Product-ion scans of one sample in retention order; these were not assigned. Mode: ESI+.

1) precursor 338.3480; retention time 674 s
93.073/1.000
97.105/0.697
81.072/0.630
69.073/0.556
83.089/0.516
79.057/0.473
95.089/0.426
109.105/0.417
91.057/0.363
67.060/0.331
77.040/0.305
111.084/0.244
107.091/0.217
97.068/0.202
72.085/0.186
114.093/0.182
111.119/0.177
125.100/0.170

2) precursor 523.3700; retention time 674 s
523.371/1.000
423.966/0.093
95.087/0.089
442.338/0.082
83.089/0.080
124.092/0.066
102.088/0.062
139.110/0.062
135.084/0.059
209.082/0.059
486.352/0.059
267.025/0.054
110.063/0.052
298.348/0.052
340.856/0.052
116.076/0.050
207.042/0.050
196.168/0.048

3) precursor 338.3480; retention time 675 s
97.106/1.000
93.073/0.882
81.072/0.855
83.090/0.830
95.090/0.663
69.073/0.625
79.059/0.616
91.059/0.616
77.045/0.533
97.070/0.468
107.086/0.399
109.106/0.387
135.124/0.377
121.103/0.365
81.081/0.347
57.072/0.248
111.081/0.241
142.160/0.229

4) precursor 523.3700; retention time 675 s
523.374/1.000
313.279/0.164
296.345/0.142
423.957/0.109
310.312/0.089
489.186/0.081
148.078/0.065
179.183/0.065
139.055/0.061
96.094/0.059
221.091/0.059
272.304/0.059
316.837/0.059
149.055/0.055
142.165/0.053
258.276/0.053
295.135/0.053
481.235/0.053

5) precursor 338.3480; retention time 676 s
107.089/1.000
93.075/0.812
69.073/0.717
83.089/0.705
95.088/0.675
121.103/0.635
111.083/0.556
79.058/0.486
139.117/0.397
97.068/0.337
81.073/0.310
248.994/0.278
114.097/0.266
135.125/0.263
77.044/0.246
91.058/0.228
67.058/0.221
86.098/0.206

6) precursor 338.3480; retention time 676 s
83.088/1.000
93.072/0.625
95.090/0.525
69.072/0.522
97.104/0.490
121.104/0.460
79.058/0.458
91.058/0.445
81.075/0.381
135.120/0.341
97.068/0.317
301.069/0.312
111.084/0.302
281.058/0.284
107.091/0.278
248.988/0.278
77.043/0.275
109.104/0.275

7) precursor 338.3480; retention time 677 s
248.994/1.000
93.074/0.936
107.088/0.784
265.026/0.754
83.089/0.602
250.983/0.544
135.118/0.544
121.102/0.542
281.054/0.501
95.088/0.490
79.057/0.480
81.075/0.454
100.082/0.349
97.069/0.344
111.083/0.326
97.101/0.257
69.074/0.246
91.059/0.221

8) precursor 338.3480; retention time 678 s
248.992/1.000
265.026/0.983
97.103/0.729
93.074/0.658
97.069/0.648
281.059/0.645
266.027/0.613
83.089/0.550
69.075/0.458
95.089/0.423
107.090/0.331
121.103/0.324
250.988/0.285
135.121/0.279
207.036/0.262
191.003/0.256
91.059/0.246
125.102/0.233

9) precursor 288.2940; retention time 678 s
88.078/1.000
288.293/0.807
106.091/0.592
205.025/0.313
226.249/0.277
162.973/0.255
248.997/0.213
70.066/0.170
203.007/0.164
178.966/0.108
250.003/0.106
270.275/0.101
132.054/0.099
248.975/0.099
179.012/0.095
124.092/0.093
186.064/0.089
206.024/0.075

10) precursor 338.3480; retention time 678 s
97.067/1.000
281.055/0.969
265.023/0.833
107.090/0.758
248.995/0.684
93.073/0.572
95.090/0.538
83.091/0.514
121.105/0.370
111.083/0.326
81.073/0.312
77.040/0.302
114.094/0.300
249.993/0.298
266.024/0.273
100.077/0.252
135.122/0.244
97.105/0.242

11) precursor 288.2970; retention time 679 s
88.079/1.000
70.068/0.449
106.091/0.444
248.993/0.378
250.001/0.201
96.061/0.188
270.286/0.182
102.096/0.147
266.998/0.107
178.981/0.090
107.095/0.086
192.985/0.086
158.979/0.073
186.094/0.066
131.090/0.062
249.007/0.055
133.987/0.051
157.969/0.051

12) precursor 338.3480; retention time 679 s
265.025/1.000
248.996/0.916
93.072/0.718
83.090/0.411
281.062/0.405
95.085/0.393
81.070/0.358
79.060/0.346
105.071/0.318
97.101/0.293
207.039/0.293
266.024/0.288
91.056/0.255
97.067/0.240
250.982/0.239
121.106/0.216
67.057/0.182
97.111/0.179

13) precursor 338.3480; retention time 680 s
281.058/1.000
81.072/0.994
93.073/0.693
95.089/0.592
83.089/0.553
265.030/0.465
97.104/0.442
248.994/0.390
69.073/0.384
107.087/0.384
224.921/0.378
111.087/0.327
55.054/0.295
91.055/0.293
149.138/0.285
97.068/0.281
267.007/0.260
109.104/0.220

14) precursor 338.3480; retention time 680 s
107.088/1.000
265.025/0.933
83.089/0.832
97.105/0.718
95.089/0.624
93.073/0.619
81.074/0.578
97.068/0.549
91.056/0.321
79.058/0.318
113.109/0.248
121.104/0.231
100.080/0.224
207.036/0.217
67.057/0.193
69.072/0.193
105.074/0.190
163.152/0.188

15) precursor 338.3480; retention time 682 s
83.089/1.000
97.103/0.808
69.072/0.599
93.075/0.574
107.088/0.446
135.123/0.414
95.089/0.411
114.065/0.392
79.059/0.376
149.136/0.358
67.057/0.302
97.071/0.289
114.098/0.289
109.104/0.239
151.148/0.212
95.097/0.197
81.072/0.197
123.117/0.197

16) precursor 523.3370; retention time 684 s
463.315/1.000
381.303/0.929
403.286/0.468
135.119/0.448
95.089/0.394
436.300/0.244
265.255/0.222
464.325/0.184
81.076/0.165
299.355/0.160
404.291/0.150
405.285/0.150
360.335/0.136
330.944/0.129
382.298/0.127
79.057/0.120
97.108/0.120
181.049/0.096

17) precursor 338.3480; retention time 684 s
83.090/1.000
95.091/0.953
69.074/0.542
79.058/0.504
121.103/0.355
81.071/0.351
93.074/0.333
135.117/0.316
91.057/0.284
125.102/0.247
114.095/0.227
123.123/0.225
97.106/0.220
165.158/0.215
109.103/0.210
111.084/0.190
107.087/0.185
114.132/0.183

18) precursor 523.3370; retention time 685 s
463.312/1.000
381.308/0.390
464.316/0.389
403.286/0.279
523.329/0.278
365.273/0.214
382.305/0.142
159.066/0.141
265.254/0.131
135.119/0.127
121.109/0.106
97.104/0.105
109.107/0.105
95.086/0.103
181.052/0.088
404.295/0.088
149.139/0.088
111.119/0.074

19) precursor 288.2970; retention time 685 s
88.080/1.000
106.089/0.321
70.068/0.297
270.282/0.166
119.083/0.115
106.082/0.108
224.252/0.096
213.127/0.094
124.093/0.088
95.086/0.086
72.096/0.067
226.268/0.057
71.063/0.055
72.084/0.051
223.022/0.051
108.067/0.047
134.995/0.045
136.083/0.045

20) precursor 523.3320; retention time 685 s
463.312/1.000
381.305/0.567
403.290/0.344
464.315/0.263
365.270/0.205
523.331/0.204
159.072/0.088
382.306/0.077
181.055/0.063
265.262/0.063
404.279/0.061
121.100/0.060
366.274/0.042
135.121/0.041
110.105/0.040
305.250/0.038
129.071/0.036
211.102/0.035

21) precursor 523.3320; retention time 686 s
463.310/1.000
381.308/0.533
403.287/0.321
365.274/0.213
523.337/0.209
464.316/0.198
95.089/0.141
97.102/0.114
159.069/0.113
382.306/0.112
209.009/0.111
265.245/0.096
181.052/0.086
121.106/0.069
339.291/0.065
83.089/0.061
135.122/0.058
81.073/0.046

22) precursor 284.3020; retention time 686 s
284.302/1.000
116.110/0.131
102.093/0.084
72.048/0.078
130.126/0.044
100.081/0.041
144.141/0.013
73.051/0.012
71.091/0.011
167.126/0.010
114.097/0.009
186.196/0.008
95.086/0.007
83.088/0.007
87.072/0.007
106.090/0.006
270.287/0.005
117.113/0.005

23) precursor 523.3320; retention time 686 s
463.312/1.000
381.309/0.551
365.273/0.326
403.293/0.274
159.068/0.257
95.090/0.206
464.321/0.170
97.103/0.126
83.087/0.116
181.053/0.110
265.261/0.088
109.107/0.088
342.278/0.079
464.297/0.066
465.327/0.064
69.075/0.059
382.316/0.059
123.118/0.055

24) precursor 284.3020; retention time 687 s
284.301/1.000
116.110/0.133
102.094/0.077
72.048/0.060
130.126/0.044
100.079/0.031
144.141/0.020
95.087/0.012
71.087/0.009
81.074/0.007
114.095/0.007
85.105/0.006
88.080/0.005
117.115/0.005

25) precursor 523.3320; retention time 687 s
463.311/1.000
381.305/0.676
365.275/0.345
403.289/0.309
523.331/0.237
95.088/0.217
135.122/0.193
149.137/0.191
464.319/0.156
109.105/0.133
123.115/0.121
366.272/0.114
465.310/0.103
159.069/0.083
265.258/0.080
97.104/0.073
81.074/0.070
132.098/0.066

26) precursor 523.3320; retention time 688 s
463.308/1.000
464.310/0.788
381.303/0.585
365.267/0.544
403.290/0.331
206.954/0.242
159.066/0.225
109.104/0.218
95.094/0.206
382.304/0.193
83.090/0.189
123.087/0.182
404.296/0.178
164.157/0.169
135.120/0.155
270.317/0.133
91.052/0.104
171.112/0.102

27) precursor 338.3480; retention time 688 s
93.073/1.000
83.088/0.982
97.104/0.587
69.074/0.411
81.074/0.359
97.070/0.350
107.089/0.348
163.148/0.342
283.025/0.312
91.059/0.312
192.016/0.243
79.056/0.239
95.088/0.225
135.121/0.190
100.077/0.185
109.108/0.183
67.058/0.181
125.095/0.174

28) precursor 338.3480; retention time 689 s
97.068/1.000
107.089/0.699
83.088/0.683
95.090/0.607
81.072/0.471
97.106/0.457
93.072/0.455
111.083/0.432
121.105/0.363
67.059/0.338
79.058/0.334
109.105/0.269
125.101/0.259
69.072/0.253
85.108/0.228
149.141/0.200
139.117/0.157
154.169/0.150

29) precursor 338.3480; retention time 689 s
81.074/1.000
95.088/0.773
93.074/0.738
97.103/0.538
69.073/0.421
121.107/0.380
83.091/0.352
107.093/0.327
111.091/0.277
149.137/0.251
125.101/0.245
123.122/0.225
85.104/0.216
114.099/0.193
100.077/0.178
86.060/0.175
77.042/0.172
88.078/0.148

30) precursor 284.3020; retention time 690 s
284.301/1.000
116.110/0.136
102.095/0.078
72.048/0.069
130.126/0.051
100.079/0.039
144.141/0.015
95.089/0.011
114.094/0.009
88.081/0.007
85.105/0.007
71.089/0.006
70.069/0.005

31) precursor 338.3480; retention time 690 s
83.089/1.000
95.087/0.867
97.070/0.690
93.074/0.651
109.103/0.533
81.076/0.519
107.092/0.435
149.138/0.435
100.078/0.410
125.104/0.337
97.106/0.317
123.126/0.302
121.106/0.295
79.061/0.283
111.083/0.263
135.120/0.263
69.074/0.258
79.049/0.214

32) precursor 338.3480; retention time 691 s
93.074/1.000
95.088/0.790
97.069/0.476
97.105/0.448
81.071/0.446
83.087/0.318
107.090/0.305
109.104/0.305
114.097/0.200
67.057/0.181
149.133/0.177
69.075/0.176
111.080/0.164
156.173/0.164
100.081/0.160
111.088/0.148
82.075/0.116
72.085/0.114

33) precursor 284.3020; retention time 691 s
284.301/1.000
116.110/0.111
102.095/0.054
72.048/0.042
100.079/0.033
130.126/0.032
114.098/0.009
144.141/0.009
85.068/0.008
71.090/0.008
95.087/0.008
117.114/0.008
106.092/0.007
88.078/0.006
85.104/0.006
158.161/0.006

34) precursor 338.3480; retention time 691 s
95.087/1.000
83.089/0.796
69.072/0.645
81.073/0.623
109.104/0.495
93.074/0.486
79.057/0.396
97.069/0.382
97.106/0.359
100.080/0.359
107.090/0.301
91.055/0.255
85.097/0.234
121.107/0.220
83.053/0.164
125.102/0.134
153.128/0.132
86.062/0.125

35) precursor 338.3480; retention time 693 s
93.074/1.000
95.090/0.662
83.088/0.632
135.120/0.625
81.075/0.532
107.093/0.523
97.104/0.427
111.086/0.402
91.057/0.377
69.073/0.333
111.120/0.277
114.095/0.230
92.061/0.225
114.135/0.211
149.134/0.174
281.062/0.157
55.059/0.154
82.069/0.147

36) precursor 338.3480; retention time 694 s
95.087/1.000
83.089/0.760
93.075/0.525
97.105/0.518
135.123/0.407
67.057/0.365
107.091/0.356
91.058/0.346
81.073/0.305
114.097/0.288
149.136/0.288
100.079/0.283
111.121/0.281
121.108/0.279
130.838/0.203
79.054/0.178
65.047/0.177
84.090/0.174

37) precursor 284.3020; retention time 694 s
284.301/1.000
102.094/0.185
116.110/0.093
130.127/0.056
72.050/0.038
106.093/0.035
88.082/0.033
70.070/0.033
270.282/0.031
117.113/0.030
145.144/0.029
88.074/0.022
89.078/0.022
100.081/0.022
156.963/0.018
101.082/0.018
103.098/0.017
85.105/0.016

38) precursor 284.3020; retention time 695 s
284.301/1.000
102.095/0.136
130.124/0.106
107.019/0.103
100.083/0.098
88.077/0.093
116.107/0.091
151.091/0.072
138.956/0.064
88.065/0.063
72.080/0.054
96.953/0.047
72.050/0.040
124.092/0.040
106.089/0.037
172.112/0.033
196.097/0.027
246.277/0.026

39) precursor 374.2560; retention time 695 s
177.132/1.000
91.058/0.507
119.089/0.356
137.100/0.315
133.105/0.140
149.136/0.115
135.084/0.103
161.100/0.094
178.136/0.085
105.073/0.048
149.099/0.047
134.113/0.044
122.075/0.043
92.062/0.042
198.133/0.034
120.092/0.029
138.103/0.026
109.101/0.025

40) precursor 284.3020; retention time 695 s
284.300/1.000
88.079/0.273
106.090/0.162
72.048/0.160
116.112/0.145
148.087/0.114
156.970/0.106
100.081/0.100
102.094/0.100
138.957/0.096
70.068/0.096
95.089/0.073
270.281/0.050
71.092/0.044
240.228/0.034
147.119/0.033
103.101/0.032
100.025/0.029

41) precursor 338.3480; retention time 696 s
83.089/1.000
95.088/0.574
81.073/0.504
69.074/0.431
97.105/0.396
79.056/0.390
93.072/0.334
109.103/0.334
97.066/0.313
96.084/0.239
121.103/0.225
77.040/0.205
91.055/0.182
110.099/0.164
107.089/0.149
111.084/0.133
109.093/0.130
166.169/0.130

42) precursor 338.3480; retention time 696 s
97.106/1.000
83.090/0.825
81.073/0.427
121.105/0.401
77.044/0.284
97.070/0.282
107.086/0.258
69.073/0.249
149.138/0.247
109.103/0.233
105.074/0.224
114.093/0.210
160.092/0.208
125.102/0.198
95.087/0.193
171.878/0.193
93.074/0.175
139.118/0.156

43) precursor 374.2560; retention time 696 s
177.133/1.000
91.058/0.521
137.100/0.331
119.090/0.327
135.085/0.133
161.101/0.126
149.137/0.120
178.137/0.102
133.106/0.102
149.101/0.068
105.073/0.051
106.070/0.048
198.134/0.046
134.110/0.042
181.108/0.041
120.095/0.039
122.077/0.037
138.103/0.037

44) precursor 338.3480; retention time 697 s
83.087/1.000
95.087/0.914
93.073/0.819
107.088/0.649
135.121/0.628
97.105/0.585
121.104/0.435
79.058/0.417
91.055/0.382
109.105/0.369
81.076/0.360
69.074/0.277
94.079/0.267
96.085/0.249
97.069/0.244
112.122/0.234
111.084/0.188
81.064/0.183

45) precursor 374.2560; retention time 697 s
177.133/1.000
91.058/0.476
119.089/0.409
137.100/0.338
133.105/0.132
149.136/0.118
178.136/0.109
86.101/0.097
161.102/0.091
105.073/0.073
135.085/0.069
198.130/0.062
149.100/0.047
117.075/0.043
134.110/0.038
118.075/0.035
122.073/0.033
162.103/0.031

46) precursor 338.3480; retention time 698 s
95.090/1.000
83.087/0.542
97.105/0.386
107.090/0.363
93.072/0.339
97.067/0.292
109.104/0.257
69.075/0.225
79.058/0.204
121.102/0.180
135.121/0.171
149.140/0.167
156.138/0.162
81.075/0.131
67.058/0.127
91.048/0.113
111.086/0.113
123.120/0.111

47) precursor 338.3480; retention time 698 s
83.090/1.000
79.057/0.764
97.104/0.588
95.090/0.553
93.074/0.521
69.072/0.447
91.058/0.439
81.075/0.431
121.103/0.371
139.115/0.333
150.142/0.239
122.112/0.214
86.061/0.206
322.323/0.203
107.091/0.201
83.050/0.198
111.083/0.198
314.204/0.173

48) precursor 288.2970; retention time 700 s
88.079/1.000
106.089/0.682
70.069/0.420
288.299/0.325
270.283/0.260
181.009/0.129
136.062/0.118
71.069/0.101
89.077/0.090
189.122/0.083
102.095/0.081
84.083/0.077
139.959/0.072
68.053/0.065
121.100/0.047
184.076/0.047
84.050/0.045
159.057/0.045

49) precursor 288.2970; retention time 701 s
88.078/1.000
106.089/0.854
70.070/0.470
270.286/0.248
95.088/0.115
151.122/0.084
69.071/0.082
176.150/0.082
108.071/0.069
244.267/0.067
196.978/0.064
102.097/0.062
160.083/0.060
113.072/0.058
62.993/0.056
135.018/0.056
93.078/0.053
122.046/0.053

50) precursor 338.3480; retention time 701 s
93.073/1.000
109.105/0.688
81.074/0.591
97.105/0.577
107.087/0.535
121.105/0.521
69.073/0.484
95.084/0.391
83.091/0.377
85.106/0.336
72.084/0.282
79.061/0.248
91.061/0.236
298.324/0.221
135.128/0.219
114.093/0.214
111.081/0.204
82.076/0.178

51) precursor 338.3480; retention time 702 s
93.074/1.000
298.317/0.984
69.074/0.915
77.036/0.753
81.074/0.722
95.089/0.560
107.090/0.513
91.060/0.475
97.105/0.471
83.091/0.470
299.312/0.446
67.057/0.421
114.092/0.404
97.070/0.367
121.107/0.367
135.120/0.332
109.105/0.320
149.132/0.316

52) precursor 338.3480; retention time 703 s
298.312/1.000
93.074/0.982
83.090/0.731
97.104/0.608
100.077/0.498
134.068/0.437
79.057/0.398
125.095/0.385
107.091/0.369
95.093/0.366
142.156/0.269
121.105/0.226
114.091/0.224
91.058/0.213
130.119/0.195
128.059/0.186
102.093/0.177
111.120/0.163

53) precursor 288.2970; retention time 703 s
88.078/1.000
288.295/0.668
106.089/0.192
81.073/0.152
250.975/0.118
102.090/0.098
70.069/0.096
108.071/0.096
271.281/0.094
270.290/0.091
205.101/0.068
106.096/0.065
192.988/0.062
156.971/0.060
123.095/0.055
71.091/0.048
108.089/0.048
262.160/0.048

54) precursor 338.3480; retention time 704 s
298.316/1.000
83.088/0.742
95.089/0.551
93.071/0.490
81.073/0.434
107.089/0.378
97.069/0.307
69.074/0.291
111.084/0.279
86.101/0.260
97.108/0.248
122.105/0.226
135.122/0.206
109.104/0.196
91.057/0.188
216.150/0.172
102.094/0.171
121.106/0.167

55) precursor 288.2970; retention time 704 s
88.079/1.000
288.299/0.475
106.090/0.414
70.070/0.329
271.296/0.300
102.091/0.254
270.281/0.083
130.162/0.079
242.261/0.067
107.094/0.059
86.104/0.058
112.089/0.048
270.307/0.044
91.056/0.042
133.909/0.042
202.172/0.042
163.153/0.041
192.084/0.038

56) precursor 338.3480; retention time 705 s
298.316/1.000
93.072/0.719
97.068/0.706
83.090/0.559
107.089/0.494
95.085/0.445
97.103/0.444
149.135/0.292
135.123/0.251
95.093/0.227
121.104/0.219
79.059/0.190
81.073/0.178
100.081/0.158
299.319/0.152
249.992/0.134
184.214/0.132
114.094/0.121

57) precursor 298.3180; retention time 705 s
298.314/1.000
116.109/0.177
130.126/0.149
248.995/0.096
102.094/0.094
130.110/0.077
268.117/0.075
131.085/0.070
130.948/0.069
105.072/0.067
159.117/0.066
89.946/0.059
215.184/0.050
74.062/0.046
96.955/0.044
125.050/0.041
265.034/0.041
198.920/0.040

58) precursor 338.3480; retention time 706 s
298.313/1.000
95.090/0.698
97.102/0.635
83.090/0.633
69.073/0.522
97.070/0.428
93.073/0.415
109.099/0.361
77.041/0.331
121.106/0.300
107.087/0.287
81.074/0.260
114.096/0.201
135.122/0.197
72.088/0.191
125.102/0.184
86.064/0.174
296.339/0.159

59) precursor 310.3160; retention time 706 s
72.048/1.000
114.095/0.152
128.110/0.123
142.126/0.085
84.067/0.058
70.065/0.043
93.073/0.042
268.306/0.037
100.086/0.026
227.890/0.026
121.105/0.022
55.060/0.021
184.169/0.020

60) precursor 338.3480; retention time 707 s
95.087/1.000
107.089/0.781
93.075/0.557
298.315/0.546
97.105/0.489
149.134/0.446
88.076/0.432
83.085/0.354
69.075/0.346
91.059/0.300
111.080/0.259
81.082/0.255
79.059/0.233
81.076/0.225
81.072/0.223
114.099/0.212
296.333/0.209
135.122/0.207
